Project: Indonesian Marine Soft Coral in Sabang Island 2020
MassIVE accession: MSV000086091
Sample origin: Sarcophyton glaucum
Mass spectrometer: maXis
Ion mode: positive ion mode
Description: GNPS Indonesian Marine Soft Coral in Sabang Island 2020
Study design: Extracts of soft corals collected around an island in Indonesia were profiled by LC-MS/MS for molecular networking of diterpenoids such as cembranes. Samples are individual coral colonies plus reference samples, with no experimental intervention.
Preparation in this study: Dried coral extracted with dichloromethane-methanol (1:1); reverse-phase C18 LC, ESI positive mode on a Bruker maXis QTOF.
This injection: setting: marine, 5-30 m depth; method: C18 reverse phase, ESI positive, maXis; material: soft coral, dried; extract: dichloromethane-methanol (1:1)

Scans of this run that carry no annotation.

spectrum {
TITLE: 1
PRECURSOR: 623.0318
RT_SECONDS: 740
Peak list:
- 393.9637 | 143
- 413.9714 | 127
- 415.9667 | 100
- 455.9819 | 146
- 475.9888 | 148
- 477.9850 | 260
- 540.0048 | 734
- 541.0061 | 90
- 558.0154 | 284
- 623.0323 | 999
}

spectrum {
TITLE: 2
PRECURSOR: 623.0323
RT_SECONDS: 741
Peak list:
- 393.9626 | 148
- 413.9706 | 137
- 415.9666 | 128
- 455.9829 | 156
- 475.9909 | 158
- 477.9850 | 319
- 540.0042 | 823
- 541.0078 | 101
- 558.0156 | 301
- 623.0317 | 999
}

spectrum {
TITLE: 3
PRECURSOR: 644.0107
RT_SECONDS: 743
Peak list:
- 264.2544 | 891
- 280.2505 | 351
- 325.2010 | 579
- 327.2173 | 387
- 339.1834 | 295
- 341.1972 | 548
- 502.4948 | 963
- 520.5085 | 999
- 521.5129 | 297
- 644.0075 | 620
}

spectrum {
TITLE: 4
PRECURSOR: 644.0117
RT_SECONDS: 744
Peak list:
- 264.2529 | 357
- 280.2506 | 321
- 325.2009 | 812
- 326.2086 | 321
- 327.2188 | 482
- 339.1827 | 999
- 341.1988 | 970
- 502.4949 | 362
- 520.5072 | 650
- 644.0095 | 992
}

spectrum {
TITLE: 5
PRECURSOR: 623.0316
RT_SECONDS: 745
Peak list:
- 393.9627 | 145
- 413.9718 | 93
- 415.9664 | 115
- 455.9825 | 136
- 475.9893 | 165
- 477.9841 | 248
- 540.0037 | 805
- 541.0050 | 94
- 558.0140 | 248
- 623.0314 | 999
}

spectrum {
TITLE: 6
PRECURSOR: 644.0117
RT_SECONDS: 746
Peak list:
- 264.2543 | 164
- 325.2027 | 936
- 326.2082 | 290
- 327.2170 | 494
- 339.1849 | 590
- 341.1978 | 934
- 342.2050 | 227
- 502.4944 | 225
- 520.5092 | 222
- 644.0133 | 999
}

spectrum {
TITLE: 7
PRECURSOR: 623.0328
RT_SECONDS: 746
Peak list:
- 331.9428 | 88
- 393.9621 | 146
- 413.9684 | 94
- 455.9810 | 143
- 475.9903 | 163
- 477.9841 | 295
- 540.0038 | 793
- 541.0071 | 90
- 558.0146 | 249
- 623.0316 | 999
}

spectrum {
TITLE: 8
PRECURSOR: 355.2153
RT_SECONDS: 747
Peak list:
- 116.9455 | 73
- 132.9422 | 36
- 160.9405 | 88
- 226.8756 | 35
- 286.8755 | 34
- 335.1561 | 206
- 336.1650 | 41
- 337.1683 | 83
- 353.1781 | 132
- 355.2141 | 999
}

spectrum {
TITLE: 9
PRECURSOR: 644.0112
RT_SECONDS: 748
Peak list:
- 325.2021 | 721
- 327.2172 | 455
- 339.1840 | 683
- 340.1904 | 115
- 341.1985 | 917
- 342.2048 | 192
- 343.2090 | 117
- 502.4935 | 182
- 520.5069 | 168
- 644.0096 | 999
}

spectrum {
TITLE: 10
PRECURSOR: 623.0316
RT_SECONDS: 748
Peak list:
- 393.9629 | 157
- 413.9710 | 101
- 415.9663 | 124
- 455.9836 | 124
- 475.9898 | 132
- 477.9859 | 272
- 540.0046 | 750
- 541.0074 | 97
- 558.0154 | 233
- 623.0320 | 999
}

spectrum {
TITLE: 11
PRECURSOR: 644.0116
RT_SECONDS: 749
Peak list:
- 325.2022 | 999
- 326.2057 | 246
- 327.2181 | 689
- 328.2242 | 167
- 339.1834 | 927
- 340.1877 | 154
- 341.1990 | 829
- 342.2048 | 247
- 343.2130 | 218
- 644.0114 | 965
}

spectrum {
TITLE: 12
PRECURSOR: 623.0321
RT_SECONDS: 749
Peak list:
- 393.9638 | 170
- 413.9706 | 101
- 415.9658 | 94
- 455.9828 | 138
- 475.9906 | 169
- 477.9861 | 308
- 540.0035 | 769
- 541.0064 | 104
- 558.0145 | 249
- 623.0321 | 999
}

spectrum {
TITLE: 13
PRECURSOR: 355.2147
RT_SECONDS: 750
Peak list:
- 159.9464 | 28
- 160.9395 | 93
- 178.9548 | 39
- 208.8636 | 44
- 226.8777 | 53
- 230.1263 | 29
- 335.1538 | 202
- 337.1657 | 34
- 353.1797 | 120
- 355.2147 | 999
}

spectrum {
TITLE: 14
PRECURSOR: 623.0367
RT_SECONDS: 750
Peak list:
- 331.9453 | 125
- 393.9656 | 178
- 413.9746 | 143
- 455.9856 | 184
- 475.9936 | 193
- 477.9897 | 374
- 540.0087 | 842
- 541.0115 | 131
- 558.0196 | 315
- 623.0361 | 999
}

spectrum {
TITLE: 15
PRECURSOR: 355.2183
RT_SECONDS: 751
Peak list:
- 107.8994 | 24
- 116.9451 | 52
- 131.9566 | 28
- 132.9451 | 25
- 226.8760 | 51
- 335.1615 | 172
- 336.1670 | 44
- 337.1689 | 83
- 353.1740 | 99
- 355.2172 | 999
}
